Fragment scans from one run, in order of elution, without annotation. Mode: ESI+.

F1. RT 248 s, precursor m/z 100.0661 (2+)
- abundant, over 20%: 56.0504 / 82.0658
- less abundant, 5 to 20%: 55.0551 / 72.0816
- low abundance, up to 5%: 57.0708

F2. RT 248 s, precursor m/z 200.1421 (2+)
- abundant, over 20%: 100.0763 / 101.0796
- less abundant, 5 to 20%: 56.0504

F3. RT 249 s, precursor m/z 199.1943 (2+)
- abundant, over 20%: 100.0763
- low abundance, up to 5%: 56.0504

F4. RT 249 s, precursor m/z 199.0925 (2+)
- abundant, over 20%: 100.0763
- low abundance, up to 5%: 56.0504

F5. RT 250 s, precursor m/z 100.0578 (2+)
- abundant, over 20%: 56.0504 / 82.0659
- less abundant, 5 to 20%: 55.0551 / 72.0816
- low abundance, up to 5%: 57.0709

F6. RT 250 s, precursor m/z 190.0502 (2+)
- abundant, over 20%: 162.0551 / 190.0501
- less abundant, 5 to 20%: 89.0393 / 116.0498
- low abundance, up to 5%: 144.0450 / 144.1026

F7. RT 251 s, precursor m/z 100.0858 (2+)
- abundant, over 20%: 56.0504 / 82.0659
- less abundant, 5 to 20%: 55.0551 / 72.0816
- low abundance, up to 5%: 57.0344

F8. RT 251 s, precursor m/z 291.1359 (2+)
- abundant, over 20%: 100.0763
- less abundant, 5 to 20%: 56.0505 / 144.0653 / 146.0639 / 166.0871 / 192.0690
- low abundance, up to 5%: 150.0590 / 174.0585 / 291.1360

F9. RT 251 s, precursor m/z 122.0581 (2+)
- abundant, over 20%: 70.6949 / 77.7582 / 77.8328 / 77.9635 / 81.4710 / 85.0656 / 89.0687 / 89.1644 / 89.2283 / 95.1373 / 98.0096 / 102.7542 / 107.8795 / 122.0578

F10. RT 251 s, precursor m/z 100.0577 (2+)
- abundant, over 20%: 56.0504 / 82.0659
- less abundant, 5 to 20%: 55.0552 / 72.0816
- low abundance, up to 5%: 57.0708

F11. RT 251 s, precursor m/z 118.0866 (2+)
- abundant, over 20%: 58.0660 / 76.0765 / 100.0762
- less abundant, 5 to 20%: 72.0816 / 118.0866

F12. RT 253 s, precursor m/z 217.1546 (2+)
- abundant, over 20%: 72.0816 / 118.0868
- less abundant, 5 to 20%: 55.0551 / 100.0762 / 217.1545
- low abundance, up to 5%: 58.0660

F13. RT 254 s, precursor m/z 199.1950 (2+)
- abundant, over 20%: 100.0764
- low abundance, up to 5%: 56.0503

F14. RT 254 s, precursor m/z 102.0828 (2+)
- abundant, over 20%: 102.0813
- less abundant, 5 to 20%: 56.0504
- low abundance, up to 5%: 55.0552 / 57.0537 / 58.0571 / 72.0815 / 82.0659 / 84.0725

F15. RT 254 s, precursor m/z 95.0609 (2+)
- abundant, over 20%: 95.0610
- less abundant, 5 to 20%: 68.0504
- low abundance, up to 5%: 77.8820 / 77.8920 / 77.9477 / 81.4513 / 81.4579 / 85.1339 / 85.1972 / 85.2042 / 89.1601 / 89.2141 / 93.5150 / 107.8659

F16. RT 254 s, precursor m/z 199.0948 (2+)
- abundant, over 20%: 100.0763
- low abundance, up to 5%: 56.0504

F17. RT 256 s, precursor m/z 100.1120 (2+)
- abundant, over 20%: 56.0504 / 82.0659
- less abundant, 5 to 20%: 55.0551 / 72.0816

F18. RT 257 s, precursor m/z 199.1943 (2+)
- abundant, over 20%: 100.0763
- low abundance, up to 5%: 56.0504

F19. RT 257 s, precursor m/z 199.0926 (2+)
- abundant, over 20%: 100.0763
- low abundance, up to 5%: 56.0504

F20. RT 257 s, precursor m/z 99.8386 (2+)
- abundant, over 20%: 56.0504 / 82.0659
- less abundant, 5 to 20%: 55.0552 / 72.0817
- low abundance, up to 5%: 57.0708

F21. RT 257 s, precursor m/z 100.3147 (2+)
- abundant, over 20%: 56.0505 / 58.9339 / 77.9407 / 77.9710 / 78.0870 / 78.1285 / 81.5349 / 81.6394 / 85.3511 / 85.3927 / 89.4105 / 93.6428 / 107.8705 / 107.8778

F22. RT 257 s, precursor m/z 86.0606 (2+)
- abundant, over 20%: 86.0608
- less abundant, 5 to 20%: 69.0344
- low abundance, up to 5%: 68.0504

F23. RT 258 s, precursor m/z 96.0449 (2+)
- abundant, over 20%: 96.0450
- low abundance, up to 5%: 68.0503

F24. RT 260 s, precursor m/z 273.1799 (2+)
- abundant, over 20%: 100.0763
- less abundant, 5 to 20%: 174.1130
- low abundance, up to 5%: 56.0506 / 273.1831

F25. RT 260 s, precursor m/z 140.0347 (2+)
- abundant, over 20%: 140.0344
- less abundant, 5 to 20%: 78.0346
- low abundance, up to 5%: 54.0347 / 93.6557 / 94.0297 / 96.2255 / 121.7835 / 122.0241 / 122.0350 / 122.0605 / 129.2843 / 130.7572 / 152.5121 / 152.5254

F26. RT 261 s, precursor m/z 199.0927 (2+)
- abundant, over 20%: 100.0763
- low abundance, up to 5%: 56.0504

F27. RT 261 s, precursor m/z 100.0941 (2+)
- abundant, over 20%: 56.0504 / 82.0659
- less abundant, 5 to 20%: 55.0551 / 72.0815

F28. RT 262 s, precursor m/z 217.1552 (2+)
- abundant, over 20%: 72.0816 / 100.0763 / 118.0866
- less abundant, 5 to 20%: 55.0552 / 58.0661 / 217.1552
- low abundance, up to 5%: 76.0765 / 114.0919

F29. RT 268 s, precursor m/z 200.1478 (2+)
- abundant, over 20%: 100.0763 / 101.0796 / 154.0863
- less abundant, 5 to 20%: 56.0505 / 81.0342
- low abundance, up to 5%: 126.0920 / 154.0316 / 158.0273

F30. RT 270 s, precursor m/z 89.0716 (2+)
- abundant, over 20%: 72.0452
- less abundant, 5 to 20%: 89.0717

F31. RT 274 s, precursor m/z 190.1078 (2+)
- abundant, over 20%: 116.0499 / 162.0552
- less abundant, 5 to 20%: 89.0393 / 172.0970
- low abundance, up to 5%: 90.0556 / 120.0660 / 144.0448 / 190.1067

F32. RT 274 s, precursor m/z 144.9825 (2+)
- abundant, over 20%: 62.9299 / 121.9665
- less abundant, 5 to 20%: 99.0641 / 103.9562 / 144.9823
- low abundance, up to 5%: 77.8860 / 77.9301 / 85.1438

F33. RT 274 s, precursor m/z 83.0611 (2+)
- abundant, over 20%: 83.0611
- less abundant, 5 to 20%: 70.6909 / 71.4930 / 77.8282 / 81.3287 / 81.3343 / 85.0646 / 85.0702 / 93.3597 / 97.9725 / 102.9293
- low abundance, up to 5%: 74.5594 / 77.8460 / 77.9373

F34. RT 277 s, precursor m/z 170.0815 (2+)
- abundant, over 20%: 83.0499 / 111.0446 / 128.0710
- less abundant, 5 to 20%: 55.0552 / 82.0659 / 84.0451 / 86.0609 / 98.0607 / 110.0605 / 126.0553 / 152.0708 / 170.0808
- low abundance, up to 5%: 100.0765 / 124.0763

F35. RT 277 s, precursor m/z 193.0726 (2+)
- abundant, over 20%: 56.0504 / 61.0116 / 99.0639 / 104.0533 / 105.0574 / 144.0660 / 145.0694 / 147.0670 / 150.0597 / 151.0622
- less abundant, 5 to 20%: 57.0539 / 98.0610 / 133.1020 / 134.0357

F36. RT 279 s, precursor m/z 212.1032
- abundant, over 20%: 212.0996
- less abundant, 5 to 20%: 70.0660 / 138.1028 / 166.0979
- low abundance, up to 5%: 58.0661 / 72.0816 / 88.0764 / 90.0918 / 95.0616 / 121.0767 / 123.0114

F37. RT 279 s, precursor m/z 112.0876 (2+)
- abundant, over 20%: 95.0610 / 112.0875
- less abundant, 5 to 20%: 68.0503 / 83.0610

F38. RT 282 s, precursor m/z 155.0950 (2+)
- abundant, over 20%: 95.0611 / 96.0644 / 137.0910
- less abundant, 5 to 20%: 112.0874 / 113.0912
- low abundance, up to 5%: 68.0503 / 69.0538 / 83.0613 / 84.0645

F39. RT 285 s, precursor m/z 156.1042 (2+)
- abundant, over 20%: 95.0610 / 96.0643 / 97.0679 / 138.0950 / 156.1035
- less abundant, 5 to 20%: 68.0503 / 97.0614 / 112.0873 / 113.0910 / 114.0950 / 128.0709 / 136.0872
- low abundance, up to 5%: 78.6543 / 110.0609

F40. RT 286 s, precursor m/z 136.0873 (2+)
- abundant, over 20%: 95.0611
- less abundant, 5 to 20%: 68.0503 / 136.0873

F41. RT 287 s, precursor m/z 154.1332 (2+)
- abundant, over 20%: 95.0611 / 112.0874
- less abundant, 5 to 20%: 68.0503 / 136.0871
- low abundance, up to 5%: 83.0611

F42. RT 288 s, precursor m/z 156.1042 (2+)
- abundant, over 20%: 95.0610 / 96.0643 / 97.0679 / 138.0947 / 156.1034
- less abundant, 5 to 20%: 68.0503 / 86.0972 / 96.0580 / 97.0613 / 112.0873 / 113.0910 / 114.0948 / 128.0708 / 136.0871

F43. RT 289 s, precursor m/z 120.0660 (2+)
- abundant, over 20%: 60.0453 / 102.0555
- less abundant, 5 to 20%: 120.0659
- low abundance, up to 5%: 74.0609 / 77.9309 / 78.5998 / 85.9258

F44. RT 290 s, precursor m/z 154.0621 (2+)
- abundant, over 20%: 95.0611
- less abundant, 5 to 20%: 112.0874 / 136.0871
- low abundance, up to 5%: 68.0503 / 83.0611

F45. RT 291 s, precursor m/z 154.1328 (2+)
- abundant, over 20%: 95.0611 / 112.0874 / 136.0871
- low abundance, up to 5%: 68.0504 / 83.0611

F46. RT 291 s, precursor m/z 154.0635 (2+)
- abundant, over 20%: 95.0611 / 136.0871
- less abundant, 5 to 20%: 112.0874
- low abundance, up to 5%: 68.0503 / 83.0611

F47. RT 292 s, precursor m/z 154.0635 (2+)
- abundant, over 20%: 95.0611 / 112.0874
- less abundant, 5 to 20%: 136.0871
- low abundance, up to 5%: 68.0503 / 83.0612

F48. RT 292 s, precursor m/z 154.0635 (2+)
- abundant, over 20%: 95.0610 / 112.0874 / 136.0871
- low abundance, up to 5%: 68.0503 / 83.0611

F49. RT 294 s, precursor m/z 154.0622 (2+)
- abundant, over 20%: 95.0610
- less abundant, 5 to 20%: 68.0503 / 112.0874 / 136.0871
- low abundance, up to 5%: 83.0611

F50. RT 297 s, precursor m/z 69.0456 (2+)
- abundant, over 20%: 69.0456

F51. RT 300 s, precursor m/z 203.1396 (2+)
- abundant, over 20%: 86.0971 / 132.1022
- less abundant, 5 to 20%: 69.0708 / 157.1337 / 203.1392
- low abundance, up to 5%: 102.0918 / 103.0953

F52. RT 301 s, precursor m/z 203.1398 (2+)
- abundant, over 20%: 86.0972 / 132.1022
- less abundant, 5 to 20%: 69.0709 / 102.0922 / 157.1337 / 203.1395
- low abundance, up to 5%: 103.0957

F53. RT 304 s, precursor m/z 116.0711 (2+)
- abundant, over 20%: 70.0660 / 71.0500 / 98.0607 / 99.0447 / 116.0710
- less abundant, 5 to 20%: 55.0188 / 55.0551
- low abundance, up to 5%: 56.0505 / 57.0344 / 77.9390 / 81.9976 / 82.2238 / 86.0437 / 96.2211

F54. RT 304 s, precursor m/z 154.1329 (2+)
- abundant, over 20%: 95.0610
- less abundant, 5 to 20%: 112.0874 / 136.0871
- low abundance, up to 5%: 68.0503 / 83.0611

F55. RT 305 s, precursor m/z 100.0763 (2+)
- abundant, over 20%: 100.0763
- less abundant, 5 to 20%: 56.0504
- low abundance, up to 5%: 55.0551 / 57.0707 / 72.0816 / 82.0658

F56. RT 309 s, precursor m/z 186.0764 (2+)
- abundant, over 20%: 112.0761 / 140.0707 / 186.0762
- less abundant, 5 to 20%: 68.0502 / 123.0794 / 140.1067
- low abundance, up to 5%: 56.0504 / 144.0655

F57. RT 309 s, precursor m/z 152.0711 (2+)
- abundant, over 20%: 124.0760 / 152.0709
- less abundant, 5 to 20%: 69.0343 / 73.0657 / 96.0814 / 134.0596
- low abundance, up to 5%: 59.0500 / 79.0551 / 84.0451 / 89.0603 / 96.0449 / 106.0658 / 110.0605 / 135.1019

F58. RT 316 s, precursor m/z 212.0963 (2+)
- abundant, over 20%: 70.0660 / 138.1027 / 166.0978 / 195.0766
- less abundant, 5 to 20%: 58.0661 / 72.0816 / 90.0922 / 95.0611 / 96.0813 / 121.0762 / 123.0114 / 125.0712 / 184.1082 / 194.0816

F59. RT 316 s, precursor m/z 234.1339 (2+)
- abundant, over 20%: 90.0557 / 95.0610 / 162.1027 / 198.1130 / 206.0927 / 216.1234 / 234.1331
- less abundant, 5 to 20%: 68.0503 / 72.0453 / 81.0705 / 116.0347 / 160.0872 / 188.0827 / 216.0774

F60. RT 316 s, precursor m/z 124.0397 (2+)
- abundant, over 20%: 124.0397
- less abundant, 5 to 20%: 80.0502 / 96.0450
- low abundance, up to 5%: 53.0394 / 68.0503 / 78.0346 / 95.0608

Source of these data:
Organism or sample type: Homo sapiens
Instrument: Thermo Q Exactive HF hybrid Orbitrap
Time: infancy
Clinical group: peanut allergic
Material: feces
Sample: chromatography: HILIC; SeQuant ZIC-pHILIC (150 x 2.1 mm,5um); allergic infant: Allergic infant
Dataset: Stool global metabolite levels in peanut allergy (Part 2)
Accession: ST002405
